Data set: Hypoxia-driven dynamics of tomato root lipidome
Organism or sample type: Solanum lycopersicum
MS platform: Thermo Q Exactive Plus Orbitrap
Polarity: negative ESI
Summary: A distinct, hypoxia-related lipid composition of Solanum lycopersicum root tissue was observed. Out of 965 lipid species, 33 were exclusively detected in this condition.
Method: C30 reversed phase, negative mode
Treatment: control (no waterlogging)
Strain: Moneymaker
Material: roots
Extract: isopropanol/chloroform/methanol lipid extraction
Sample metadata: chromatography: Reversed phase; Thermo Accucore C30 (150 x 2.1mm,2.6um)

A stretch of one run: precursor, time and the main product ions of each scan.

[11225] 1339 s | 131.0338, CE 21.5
```
71.0396,266
71.0434,621
77.1069,123
85.0645,218
87.0438,679
99.9247,322
113.9249,1000
131.0335,255
```

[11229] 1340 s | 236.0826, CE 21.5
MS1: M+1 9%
```
71.0419,599
71.0461,319
73.8878,140
91.9297,226
103.9185,169
119.8464,147
134.8494,144
174.0098,134
176.0244,920
178.0401,1000
185.9920,132
190.9751,165
236.0830,432
```

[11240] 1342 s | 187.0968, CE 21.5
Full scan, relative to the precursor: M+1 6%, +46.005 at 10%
```
53.0412,38
70.0457,47
70.0489,73
70.0518,86
70.0547,74
70.0578,58
107.0736,40
118.1063,39
125.0960,387
141.8201,47
187.0967,1000
```

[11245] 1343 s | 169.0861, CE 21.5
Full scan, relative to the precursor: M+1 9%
```
71.0486,110
125.0959,1000
169.0858,345
```

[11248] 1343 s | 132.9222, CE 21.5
```
100.9321,62
115.9193,1000
116.9197,28
132.9222,194
```

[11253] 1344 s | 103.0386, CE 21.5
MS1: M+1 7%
```
57.0330,1000
59.0487,355
70.9803,399
70.9845,245
```

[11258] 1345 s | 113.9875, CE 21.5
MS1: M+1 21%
```
68.9942,1000
69.9976,923
113.9876,176
```

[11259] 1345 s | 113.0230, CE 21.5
```
68.9942,1000
```

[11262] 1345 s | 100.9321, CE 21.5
```
71.0292,139
71.0336,109
82.8742,46
100.9321,1000
```

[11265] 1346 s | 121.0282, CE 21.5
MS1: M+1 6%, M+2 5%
```
71.0397,92
71.0440,198
97.9177,50
121.0282,1000
```

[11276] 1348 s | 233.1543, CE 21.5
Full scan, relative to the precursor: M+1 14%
```
142.9586,17
188.9403,23
216.1918,21
219.1536,40
219.1740,43
225.9878,19
233.1543,1000
```

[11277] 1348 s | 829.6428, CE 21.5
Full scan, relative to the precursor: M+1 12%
```
71.0434,160
74.0009,30
103.0456,38
163.9172,33
205.7669,30
279.2331,495
280.2363,606
281.2385,378
282.2426,112
367.3566,84
368.3604,143
369.3651,160
370.3677,80
493.4584,35
829.6426,1000
```

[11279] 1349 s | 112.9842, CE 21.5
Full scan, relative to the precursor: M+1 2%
```
68.9942,1000
112.9842,101
```

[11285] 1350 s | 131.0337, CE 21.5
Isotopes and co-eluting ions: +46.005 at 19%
```
85.0641,254
87.0436,1000
113.9251,637
131.0334,716
```

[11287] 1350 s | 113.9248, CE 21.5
```
50.9185,40
59.0484,49
68.9942,892
69.9976,1000
71.0419,223
73.9881,47
97.9296,58
101.9356,48
113.9249,402
```

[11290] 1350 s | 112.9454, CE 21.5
```
68.9942,1000
```

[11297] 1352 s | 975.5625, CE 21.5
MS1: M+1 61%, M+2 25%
```
214.0472,66
219.1241,92
270.9664,60
367.3594,46
533.1967,46
535.2115,138
564.2985,48
564.4020,81
565.4093,116
566.5002,50
579.2012,413
621.3221,144
623.3361,311
639.3327,133
666.3384,58
667.3274,1000
883.5542,695
975.5587,167
```

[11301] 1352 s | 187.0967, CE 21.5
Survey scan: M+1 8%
```
101.0597,45
125.0957,416
158.8912,78
187.0968,1000
```

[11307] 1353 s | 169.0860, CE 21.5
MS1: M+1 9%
```
62.9934,59
70.7315,353
77.7707,48
106.4158,57
125.0959,1000
155.2319,65
169.0859,374
```

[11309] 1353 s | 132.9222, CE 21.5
```
100.9321,75
115.9193,1000
116.9193,56
132.9222,220
```

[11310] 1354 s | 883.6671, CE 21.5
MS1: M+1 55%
```
231.9941,769
282.0815,876
285.1207,720
309.3360,780
386.2348,1000
456.4068,885
```

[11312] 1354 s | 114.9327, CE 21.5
```
68.9943,458
97.9299,70
99.9243,505
106.9552,41
114.9327,1000
```

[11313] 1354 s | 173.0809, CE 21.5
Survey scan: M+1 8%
```
71.0430,497
85.9972,83
96.0779,97
111.0803,682
116.9270,150
173.0810,1000
```

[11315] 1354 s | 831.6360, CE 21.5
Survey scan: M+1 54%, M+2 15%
```
76.9307,524
235.7933,505
376.8138,502
459.5594,462
460.2312,538
659.1686,583
831.6426,1000
```

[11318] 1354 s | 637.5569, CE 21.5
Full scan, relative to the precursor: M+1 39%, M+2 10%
```
70.9427,31
71.0443,135
71.0480,60
593.5680,91
615.2980,29
637.5565,1000
```

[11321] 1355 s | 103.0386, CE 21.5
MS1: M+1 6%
```
57.0331,895
59.0487,179
70.0929,1000
103.0387,241
```

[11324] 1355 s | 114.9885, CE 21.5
```
50.0341,50
68.9941,595
97.9300,140
99.9243,1000
114.9883,65
```

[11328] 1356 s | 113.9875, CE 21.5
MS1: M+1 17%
```
59.0487,40
68.9942,1000
69.9976,865
84.9062,29
97.9297,83
98.0763,28
113.9876,192
```

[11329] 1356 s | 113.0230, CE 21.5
```
68.9942,1000
```

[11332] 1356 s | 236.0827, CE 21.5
```
91.9297,293
174.0089,201
176.0244,806
178.0399,1000
194.9598,156
204.9401,174
236.0819,231
```
